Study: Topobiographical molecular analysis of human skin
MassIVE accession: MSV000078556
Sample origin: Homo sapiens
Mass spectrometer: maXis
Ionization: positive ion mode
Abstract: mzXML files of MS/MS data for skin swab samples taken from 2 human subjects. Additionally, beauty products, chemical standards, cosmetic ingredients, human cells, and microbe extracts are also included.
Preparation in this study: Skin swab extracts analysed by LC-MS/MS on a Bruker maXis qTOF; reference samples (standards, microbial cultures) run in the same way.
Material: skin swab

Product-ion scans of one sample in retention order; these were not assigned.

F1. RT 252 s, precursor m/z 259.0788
strong (>30%): 257.2475 121.1016 197.1564 204.0864 109.0961 171.0360 197.0531 167.1015 203.1786 220.9634 239.1385 248.0740 252.9704
medium (5-30%): 185.0808

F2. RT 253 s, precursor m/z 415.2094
strong (>30%): 171.1022 227.1268 172.1132 261.1042 125.0957 207.1329 143.1050 349.1063 107.0817
medium (5-30%): 228.1271 175.1085 397.2214 189.1117 153.0930

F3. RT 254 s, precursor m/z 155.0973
strong (>30%): 109.0995
medium (5-30%): 110.1036 137.0952 97.9903 107.0860 119.0863 111.1081 103.0570 96.0874 95.0856 91.0541 139.0145
weak (<5%): 113.0233 127.0340

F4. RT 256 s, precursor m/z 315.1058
strong (>30%): 149.0583
medium (5-30%): 105.0316 150.0631 283.1677 106.0374 275.1620 103.1336 274.0573 229.0660 127.1101 156.1758 308.0880 113.0930 243.0982

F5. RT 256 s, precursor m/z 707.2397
strong (>30%): 365.1349
medium (5-30%): 366.1379 386.2209 507.9688 364.0518 265.1552 497.0409 171.1192 297.1969 472.2090 473.0475 202.0776 323.1550 337.1079

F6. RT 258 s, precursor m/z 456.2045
strong (>30%): 299.1468 205.1244 192.1358 165.0951 231.0834 314.1864 153.0682 249.0926 320.6579 439.2821 338.9841 352.1302 105.0362 203.0821

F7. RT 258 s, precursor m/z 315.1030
strong (>30%): 149.0581
medium (5-30%): 105.0325 150.0620 313.1688 100.9885 191.1478 229.1231 289.0954 97.1026 171.1074 219.0611 208.1395 119.0819 145.0753

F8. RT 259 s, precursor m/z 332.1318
strong (>30%): 149.0585
medium (5-30%): 150.0633 105.0325 330.2629
weak (<5%): 267.1564 109.1016 123.0764 157.0988 235.9810 305.2260 93.0703 131.1198 220.1984 291.1950

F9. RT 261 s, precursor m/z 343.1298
strong (>30%): 163.0747 105.0314
medium (5-30%): 164.0788 106.0358 293.2054 197.1478 104.0623 212.0961 306.8954 125.0939 163.1121 189.1627 141.1273 173.1274

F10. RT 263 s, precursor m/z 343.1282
strong (>30%): 163.0738 105.0324
medium (5-30%): 164.0767 293.2085 99.0458 123.0786 135.1248 211.1289 264.1071 269.1063 295.1983 300.1171 185.0778 221.1138

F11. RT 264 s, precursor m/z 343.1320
strong (>30%): 163.0744 105.0328
medium (5-30%): 164.0762 171.0990 211.1280
weak (<5%): 121.1037 143.0089 196.9218 173.0935 244.0819 294.9286 321.1458 106.0382 127.1100

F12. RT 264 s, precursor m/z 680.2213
strong (>30%): 365.1334 337.1035 366.1372
medium (5-30%): 338.1067 367.1488 659.3666 129.0676 197.0111 661.3407 105.0300 114.0613 169.0991 262.1142 322.1977

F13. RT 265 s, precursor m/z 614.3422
strong (>30%): 255.2308
medium (5-30%): 163.0564 256.2350 435.2926 273.2417 325.1058 387.2643 281.1324 279.1823 279.1026 612.2712 107.0877 354.1244 408.2275

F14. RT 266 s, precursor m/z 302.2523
strong (>30%): 266.2457 267.2489
medium (5-30%): 236.2348 284.2597 249.2208 285.2740 183.1703 268.2500 109.0989 200.1939 267.1595 264.2376 259.2461 234.2128

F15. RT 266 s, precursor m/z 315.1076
strong (>30%): 149.0581 105.0323
medium (5-30%): 150.0625 155.0150 252.2054 276.0981 264.2460 130.0701 272.2661 277.2194 168.9982 217.0851 106.0472 183.1020

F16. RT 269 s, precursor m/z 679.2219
strong (>30%): 365.1349 337.1042
medium (5-30%): 366.1365 338.1027 243.0951 123.0787 318.9797 402.2604 358.2333 221.0342 334.0858 237.1553 363.2669 656.3906

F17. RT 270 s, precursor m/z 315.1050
strong (>30%): 149.0592 105.0325 150.0610
medium (5-30%): 164.0767 115.0550 163.0685 117.0727 106.0383 290.2594 168.1774 277.1631 279.1891 285.0699 109.0575

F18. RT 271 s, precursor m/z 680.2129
strong (>30%): 365.1349 337.1015
medium (5-30%): 366.1363 367.1451 287.8425 500.0327 115.0529 149.1384 163.0780 174.0863 223.1229 337.2073 469.2367 95.0486

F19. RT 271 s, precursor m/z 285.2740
strong (>30%): 240.2298 241.2322
medium (5-30%): 242.2416 111.0788 283.2667 95.0844 111.1175 135.1147 183.1841 283.1498 125.0562 125.0964 157.1235 209.1877

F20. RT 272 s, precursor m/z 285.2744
strong (>30%): 240.2305
medium (5-30%): 241.2337 135.1168 243.2282 167.1414 155.1041 125.0962 260.1158 139.1081 140.1418 177.1476 186.1505 101.0604 103.0721

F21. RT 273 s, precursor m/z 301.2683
strong (>30%): 240.2294
medium (5-30%): 241.2305 258.2446 113.0589 259.2491 285.2786 265.1906 215.2056 230.2197 286.1079 187.1501 165.0235 221.1848 252.9322

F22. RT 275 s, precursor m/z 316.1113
strong (>30%): 149.0586
medium (5-30%): 105.0331 150.0632 107.0444 137.1336 279.1988 145.0656 140.1017 142.9969 185.1427 240.0972 167.0344 106.0373 124.1262

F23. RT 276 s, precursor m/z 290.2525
strong (>30%): 288.2878
medium (5-30%): 272.2563 254.2499 233.1522 242.2527 288.0989 273.1490 272.2236 177.0922 236.1031 207.0994 286.1667 153.9007 171.1034

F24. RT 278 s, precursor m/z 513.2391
strong (>30%): 143.0144 329.2126
medium (5-30%): 347.2144 330.2140 144.0179 275.1804 161.0285 309.1739 116.0230 490.1937 333.1813 141.0871 229.0717 101.0623

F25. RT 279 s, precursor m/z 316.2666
strong (>30%): 149.0582 280.2616
medium (5-30%): 105.0323 150.0616 155.0607 281.2641 298.2732 250.2491
weak (<5%): 296.1386 151.1140 177.0890 211.0956 109.1114 283.1530

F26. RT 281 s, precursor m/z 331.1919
strong (>30%): 149.0579
medium (5-30%): 105.0319 150.0610 279.1937
weak (<5%): 171.1009 316.2802 121.1147 116.0467 149.0811 97.1026 189.1082 196.9972 244.0818 199.1321

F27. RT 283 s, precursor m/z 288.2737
strong (>30%): 227.1979
medium (5-30%): 106.0857 228.2040 270.2795 88.0738 143.0836 105.0321
weak (<5%): 125.1319 265.0873 187.1394 229.2038 271.1260 128.0555 144.0857

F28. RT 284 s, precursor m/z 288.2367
strong (>30%): 227.1986 106.0840 228.2027
medium (5-30%): 180.0732 107.0854 233.1157 97.0614 131.0446 271.1596 266.1660 268.1581 250.1891 93.0741 165.1614

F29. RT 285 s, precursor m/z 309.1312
strong (>30%): 235.0741 291.1966 137.0574 307.1575 215.1064 277.1172 289.1724 161.0572 178.0697 107.0455 229.0808 163.0701 231.0892 281.0356

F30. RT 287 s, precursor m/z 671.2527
strong (>30%): 365.1328 668.3123 163.0728 343.1553 344.1507 651.3217 148.0405 199.0591 669.2710 132.0823 232.1241 617.2408 480.1349 667.7830

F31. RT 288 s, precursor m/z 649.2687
strong (>30%): 337.1040
medium (5-30%): 338.1069 365.1384 149.0588 315.1159 316.1258 126.0720 202.1142 249.8273 308.1804 279.2289 646.4041 355.7163 317.1676

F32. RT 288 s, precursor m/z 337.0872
strong (>30%): 335.2186
medium (5-30%): 319.0692 257.2556 335.1710 316.2782 321.3151 285.1223 155.1016 203.1386 126.1256 264.1071 273.0902 133.0827 201.0443

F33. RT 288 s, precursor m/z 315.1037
strong (>30%): 149.0581
medium (5-30%): 150.0631 105.0315 280.1898 313.1917 262.0851 235.1704 117.0726 285.1040 296.2308 96.1059 151.0602 195.1457 144.1142

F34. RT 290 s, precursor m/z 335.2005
strong (>30%): 316.2836 150.0598 333.2023 149.0581 105.0333 319.0805 293.1727
medium (5-30%): 313.1931 95.0854 171.8010 264.0747 280.0932 281.2624 313.0630

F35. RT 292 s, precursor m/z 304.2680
strong (>30%): 286.2745 268.2624 287.2751 113.0571
medium (5-30%): 285.2783 298.1537 256.2676 269.1716 301.1168 253.2200 235.0838 284.2344 166.0799 287.8964

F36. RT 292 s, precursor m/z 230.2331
strong (>30%): 212.2360 215.0190 206.9764 165.0056 210.1145 105.0324 109.9583 176.0539 147.0624 171.0228 197.0138 215.0656 228.2695 106.0369

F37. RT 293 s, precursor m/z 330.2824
strong (>30%): 149.0582 105.0315
medium (5-30%): 295.2816 294.2760 297.2482 150.0627 264.2673
weak (<5%): 198.1401 312.2844 98.9825 107.0754 275.2037 279.2334 286.9123

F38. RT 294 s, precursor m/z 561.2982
strong (>30%): 543.3180 373.2150 387.2334 401.2147 227.1252 525.2989
medium (5-30%): 125.0944 355.2052 526.3058 415.2333 337.1060 231.1209 544.3165 245.1422

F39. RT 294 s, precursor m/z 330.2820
strong (>30%): 149.0580 105.0324
medium (5-30%): 150.0628 294.2735 135.1141 251.1953 279.2321 289.0985 289.1526 97.9861 151.1102 249.2116 280.1431 197.0026

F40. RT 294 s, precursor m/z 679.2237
strong (>30%): 365.1335 337.1034
medium (5-30%): 366.1403 367.1396 338.1132
weak (<5%): 232.1241 251.1708 204.1089 309.1739 131.0924 147.0768 453.0643 365.0650 563.3610

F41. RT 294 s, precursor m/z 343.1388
strong (>30%): 163.0733 105.0321
medium (5-30%): 164.0788 106.0361 307.2298 236.1061 132.9611 257.2379 115.0421 321.0565 107.0856 225.1557 247.0632 135.0093

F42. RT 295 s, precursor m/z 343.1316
strong (>30%): 163.0742 105.0319
medium (5-30%): 164.0775 272.1677 105.0748 157.1037 327.0849 231.0530 324.1382 95.0505 200.0617 247.0789 311.2189 191.1036

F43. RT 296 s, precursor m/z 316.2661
strong (>30%): 149.0574 105.0323
medium (5-30%): 280.2625 298.2744 150.0616 299.2727 245.2219 91.0539 109.1051 203.9129 145.0656 171.1011
weak (<5%): 134.0431 147.1202

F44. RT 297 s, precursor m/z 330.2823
strong (>30%): 149.0582
medium (5-30%): 294.2770 105.0329 150.0603 295.2798 264.2629
weak (<5%): 125.0939 93.0530 191.1773 312.2878 120.0841 189.1117 298.2017 224.0712

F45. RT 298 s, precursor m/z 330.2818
strong (>30%): 149.0589
medium (5-30%): 294.2766 105.0330 295.2808 264.2663 150.0617
weak (<5%): 313.2893 135.1156 189.1109 312.2852 171.1008 211.2059 95.0893 290.1814

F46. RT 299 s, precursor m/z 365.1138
strong (>30%): 348.2489 363.2107
medium (5-30%): 349.2523 207.0995 120.0797 186.0068 285.2765 105.0382 109.0616 303.2181 133.0988 204.0493 276.0883 162.9968

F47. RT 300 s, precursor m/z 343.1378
strong (>30%): 163.0734 105.0322
medium (5-30%): 164.0770 271.1945 261.1076 106.0338 194.1278 340.6992 139.1123
weak (<5%): 207.0983 270.2001 303.1211 309.2509 185.1157

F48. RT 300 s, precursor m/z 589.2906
strong (>30%): 401.2167 571.3105 553.3001 227.1264 383.2047 213.1107 415.2304
medium (5-30%): 554.3058 572.3113 416.2350 573.3206 397.2180 111.0794 398.2217

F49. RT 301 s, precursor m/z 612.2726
strong (>30%): 609.3246 247.1039 227.1309 372.2339 175.1423 185.1292 289.0039 567.9715 203.1075 149.0631 408.1873 93.0722 115.0379 163.0703

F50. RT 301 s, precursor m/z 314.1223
strong (>30%): 149.0590
medium (5-30%): 105.0309 150.0588 295.2202 270.2752 207.1783 274.1327
weak (<5%): 213.0440 280.2430 293.1625 106.0377 119.0926 171.0332 187.1431

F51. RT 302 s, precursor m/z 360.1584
strong (>30%): 163.0740 105.0316
medium (5-30%): 164.0785 116.0498
weak (<5%): 225.0215 327.1699 123.0234 295.2085 208.1421 262.1269 306.6725 165.0757 209.1473 298.1536

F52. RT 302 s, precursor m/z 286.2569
strong (>30%): 268.2619
medium (5-30%): 269.2624 238.2497 239.2539 262.1495 251.2528 284.2957 117.0920 143.1134 177.1398 198.0588 276.1674
weak (<5%): 169.0369 121.1036

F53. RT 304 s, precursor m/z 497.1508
strong (>30%): 334.1512 343.1662 193.0463 139.0753 211.1303 461.2903 490.7400 257.0755 116.0531 162.0666 347.1554 359.2650 465.2417 495.2162

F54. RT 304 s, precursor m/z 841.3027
strong (>30%): 279.1714 221.1317 157.1038 541.2340 561.7440 198.1037 397.9177 183.0226 301.0997 491.8065 542.2474 373.7278 395.7038 189.0698

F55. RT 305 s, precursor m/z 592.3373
strong (>30%): 387.2374 558.3345 415.2336 227.1268 557.3328 369.2296 575.3449
medium (5-30%): 388.2378 245.1362 555.3575 125.0953 337.0970 416.2347 539.3248

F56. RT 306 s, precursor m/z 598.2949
strong (>30%): 595.3383 343.1550 596.3184 365.1338 97.0967 503.0736 95.0854 261.1069 333.1778 421.2690 564.3243 200.0674 227.1710 237.2225

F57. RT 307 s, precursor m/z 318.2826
strong (>30%): 300.2885 282.2770
medium (5-30%): 316.3191 301.2920 283.2789 191.0148 302.2844 150.0617 270.2733 264.2641 155.0591 153.0312 253.2801 140.0876

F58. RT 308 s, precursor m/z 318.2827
strong (>30%): 300.2867 316.3187 150.0623 282.2789
medium (5-30%): 301.2837 252.2621 236.1091 191.0173 192.0172 91.0539 95.0835 309.7650 128.0576 280.2363

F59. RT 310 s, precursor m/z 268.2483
strong (>30%): 169.0498 236.0856 237.0877 135.0766 211.9889 200.0841 111.1141 140.0311 177.1265 178.0552 180.0517 89.9229 208.0761 105.0666

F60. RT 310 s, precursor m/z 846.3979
strong (>30%): 415.2098 437.1928 119.0843
medium (5-30%): 432.2353 416.2142 135.0792 433.2437 281.1356 107.0832 129.0517 120.0907
weak (<5%): 438.1930 111.0414 417.2192
